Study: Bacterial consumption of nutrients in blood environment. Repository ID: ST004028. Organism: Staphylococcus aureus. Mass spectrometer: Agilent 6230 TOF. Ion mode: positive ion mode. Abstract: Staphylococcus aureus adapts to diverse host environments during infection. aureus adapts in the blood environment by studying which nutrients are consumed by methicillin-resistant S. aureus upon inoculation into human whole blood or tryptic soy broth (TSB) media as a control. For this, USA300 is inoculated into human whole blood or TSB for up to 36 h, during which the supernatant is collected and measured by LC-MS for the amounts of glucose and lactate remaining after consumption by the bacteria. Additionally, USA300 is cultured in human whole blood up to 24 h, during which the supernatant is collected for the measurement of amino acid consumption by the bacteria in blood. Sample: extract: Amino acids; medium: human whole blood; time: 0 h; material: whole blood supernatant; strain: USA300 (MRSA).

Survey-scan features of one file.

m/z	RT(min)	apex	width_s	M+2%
229.054	17.40	1.7e4	85	-
200.050	17.40	1.4e4	46	-
249.096	17.40	1.2e4	21	-
291.096	17.40	1.0e4	11	-
276.085	17.40	9.5e3	16	-
175.033	17.43	9.7e3	13	-
277.102	17.43	9.2e3	33	-
203.058	17.45	1.8e4	14	-
313.999	17.45	1.1e4	105	-
216.081	17.45	8.3e3	55	-
322.184	17.46	1.6e4	14	-
200.048	17.46	1.3e4	9	-
279.095	17.46	1.2e4	25	-
219.053	17.46	7.9e3	15	-
171.082	17.48	1.4e4	35	-
199.127	17.48	8.4e3	71	-
249.101	17.50	1.4e4	5	-
273.075	17.50	1.0e4	7	-
232.102	17.51	1.4e4	21	-
203.062	17.55	1.9e4	51	-
399.246	17.56	8.3e3	34	-
104.059	17.56	8.2e3	11	-
84.995	17.58	1.6e4	18	-
195.098	17.60	3.5e4	54	-
263.086	17.60	1.9e4	139	-
293.111	17.60	1.7e4	39	-
248.080	17.60	1.3e4	14	-
172.087	17.60	1.0e4	26	-
142.070	17.60	1.0e4	32	-
235.109	17.61	1.0e4	10	-
413.226	17.61	8.9e3	83	-
127.044	17.63	4.0e4	40	-
241.092	17.63	3.4e4	15	-
251.115	17.65	2.1e4	38	-
113.045	17.65	9.0e3	15	-
285.106	17.66	1.1e4	8	-
272.100	17.66	1.0e4	57	-
132.085	17.68	3.6e4	125	-
281.131	17.68	8.4e3	7	-
279.097	17.70	1.3e4	21	-
195.095	17.71	3.3e4	6	-
315.031	17.71	9.3e3	11	-
127.068	17.75	3.3e4	16	-
233.073	17.75	1.6e4	47	-
293.172	17.75	1.3e4	167	-
213.107	17.76	1.8e4	8	-
224.104	17.76	8.1e3	23	-
153.074	17.78	9.7e3	74	-
76.035	17.80	2.0e4	150	-
112.552	17.80	1.4e4	35	-
291.096	17.80	1.1e4	10	-
273.076	17.80	9.4e3	12	-
232.104	17.81	1.5e4	88	-
170.074	17.81	1.4e4	10	-
142.070	17.81	1.1e4	62	-
172.090	17.81	1.1e4	14	-
204.125	17.81	1.0e4	159	-
302.971	17.81	9.2e3	32	-
204.025	17.83	7.9e3	13	-
278.207	17.85	2.0e4	17	-
281.127	17.85	9.7e3	14	-
172.086	17.85	9.7e3	7	-
254.106	17.85	8.3e3	15	-
273.080	17.86	9.1e3	13	-
127.031	17.88	4.3e4	16	-
277.103	17.88	9.6e3	7	-
189.059	17.88	8.2e3	17	-
269.113	17.91	5.0e4	12	-
233.079	17.91	1.4e4	8	-
307.124	17.91	1.3e4	186	-
182.104	17.93	2.5e4	102	-
279.100	17.93	1.2e4	12	-
229.054	17.96	1.7e4	58	-
112.552	17.96	1.5e4	83	-
212.103	17.98	9.4e3	50	-
209.184	17.98	8.5e3	21	-
248.085	18.00	1.3e4	12	-
175.039	18.00	8.8e3	9	-
294.013	18.00	8.7e3	27	-
144.119	18.01	1.8e4	154	-
235.106	18.03	1.3e4	11	-
234.110	18.03	1.2e4	40	-
315.023	18.03	8.8e3	12	-
277.099	18.05	9.7e3	9	-
280.164	18.05	8.9e3	27	-
216.081	18.06	9.0e3	5	-
362.979	18.08	8.3e3	21	-
200.006	18.10	2.0e4	151	-
200.051	18.10	1.3e4	27	-
309.137	18.10	1.1e4	40	-
150.571	18.10	7.9e3	237	-
278.209	18.11	2.0e4	48	-
172.088	18.11	1.0e4	16	-
204.027	18.11	8.2e3	12	-
218.150	18.11	8.0e3	7	-
276.093	18.13	1.0e4	8	-
302.972	18.13	9.3e3	55	-
224.103	18.15	7.9e3	10	-
248.083	18.16	1.3e4	12	-
223.098	18.18	1.9e4	128	-
